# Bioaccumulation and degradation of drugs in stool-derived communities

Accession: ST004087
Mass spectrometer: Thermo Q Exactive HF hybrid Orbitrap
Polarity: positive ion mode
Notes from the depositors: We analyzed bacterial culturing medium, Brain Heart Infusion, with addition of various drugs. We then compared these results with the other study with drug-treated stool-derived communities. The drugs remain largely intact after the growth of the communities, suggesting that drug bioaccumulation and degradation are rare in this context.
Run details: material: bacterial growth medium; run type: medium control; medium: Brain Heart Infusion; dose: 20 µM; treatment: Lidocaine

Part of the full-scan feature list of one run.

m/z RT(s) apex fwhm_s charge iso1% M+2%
309.0872 32 5.6e6 2 1 19 -
86.0605 32 2.1e7 2 1 5 -
430.2010 32 1.2e7 2 1 22 3
181.0973 32 5.3e6 4 1 11 -
114.0552 33 7.6e6 3 1 7 -
100.0760 33 9.9e7 3 1 5 -
261.1236 33 1.3e7 2 1 12 -
80.0250 33 6.9e6 1 - - -
219.9727 34 5.1e7 2 1 4 6
178.9461 34 1.9e7 3 - - -
63.9982 34 1.0e7 1 - - -
126.4943 34 5.7e6 2 - - -
287.1967 34 5.3e6 3 1 17 -
79.0217 34 3.5e9 1 - - -
252.1232 34 5.4e6 4 - - -
256.9600 35 7.3e7 7 - - -
80.0212 35 4.5e7 2 - - -
258.9554 35 6.5e6 4 - - -
254.9647 35 5.4e6 6 - - -
79.0216 35 5.7e9 3 1 3 6
120.0480 35 1.1e7 9 - - -
80.0211 36 5.1e7 2 - - -
144.9879 36 2.3e7 4 - - -
157.0352 37 8.8e8 6 1 4 9
63.9983 37 2.8e7 7 - - -
61.0112 37 2.4e7 7 - - -
79.0216 37 5.5e9 4 - - -
158.0347 37 1.5e7 5 - - -
101.0035 37 4.8e6 4 - - -
123.0555 37 6.7e7 2 1 9 -
80.0211 37 5.0e7 4 1 5 18
79.0216 38 5.6e9 3 1 2 -
62.0190 38 4.8e6 6 - - -
123.0555 38 8.7e7 2 1 7 -
110.0603 40 3.8e7 9 - - -
218.1387 40 6.0e6 4 - - -
183.1129 40 5.5e6 6 - - -
273.9502 40 4.9e6 4 - - -
261.1234 41 2.2e7 3 1 18 -
169.0972 41 6.0e6 5 - - -
126.0551 41 9.6e6 5 - - -
167.0816 41 5.5e6 3 - - -
199.1078 42 7.6e6 3 1 14 -
79.0217 42 1.9e9 3 1 3 -
86.0970 43 1.3e7 2 - - -
235.1805 43 2.3e9 4 1 16 1
80.0250 43 2.8e7 3 - - -
86.0605 43 1.9e7 3 1 6 -
236.1782 43 1.8e7 4 - - -
146.0812 43 1.3e7 3 1 8 -
102.1281 43 7.1e6 7 - - -
469.3539 43 5.5e6 3 1 26 -
193.1700 45 8.4e6 6 1 16 -
235.1624 45 6.0e6 4 - - -
98.0604 46 5.7e6 3 - - -
179.1543 47 1.5e7 6 1 12 -
314.2075 47 1.2e7 4 1 15 -
182.1289 47 6.2e6 4 1 11 -
124.0871 47 5.4e6 7 - - -
182.9852 48 2.9e7 15 1 4 -
140.0707 48 8.4e6 7 1 8 -
74.0969 48 6.7e6 2 - - -
110.0203 48 4.9e6 25 - - -
213.1386 48 8.2e6 6 1 13 -
185.0970 48 5.0e6 4 1 13 -
79.0217 49 2.9e8 4 - - -
81.0175 49 1.3e7 3 - - -
165.1387 49 2.9e7 6 1 10 -
191.1543 49 1.1e7 4 1 13 -
141.9587 49 8.5e6 14 1 5 -
293.1133 50 7.6e6 4 - - -
199.1230 51 1.2e7 5 1 12 -
157.0972 51 6.9e6 5 1 9 -
88.1125 51 4.8e6 15 - - -
79.0217 51 1.5e8 2 - - -
185.0922 51 7.6e6 4 1 9 -
124.0871 51 6.7e6 6 - - -
250.1164 52 6.7e6 5 - - -
79.0217 52 1.1e8 2 - - -
298.0970 52 9.3e7 6 1 11 4
228.1344 52 6.2e7 6 1 11 1
211.1078 53 1.3e7 6 1 10 -
151.1231 54 3.4e7 6 1 9 -
74.0969 54 6.4e6 19 - - -
213.1235 54 6.2e6 10 1 12 -
243.1342 55 9.9e6 6 1 12 -
185.1074 55 9.9e6 7 1 12 -
262.1188 55 5.9e6 7 1 16 -
79.0217 56 9.0e7 7 - - -
196.1697 57 1.9e7 118 - - -
124.0871 57 7.5e6 8 - - -
88.1125 57 5.2e6 6 - - -
220.1180 57 6.8e7 4 1 10 1
183.0916 57 7.1e6 3 - - -
186.0762 57 6.9e6 7 1 9 -
242.1000 57 6.8e6 4 1 8 -
242.1500 59 7.0e7 10 - - -
199.1078 60 3.5e7 8 1 9 -
225.1235 60 1.3e7 10 1 12 -
264.1320 60 1.1e7 9 1 13 -
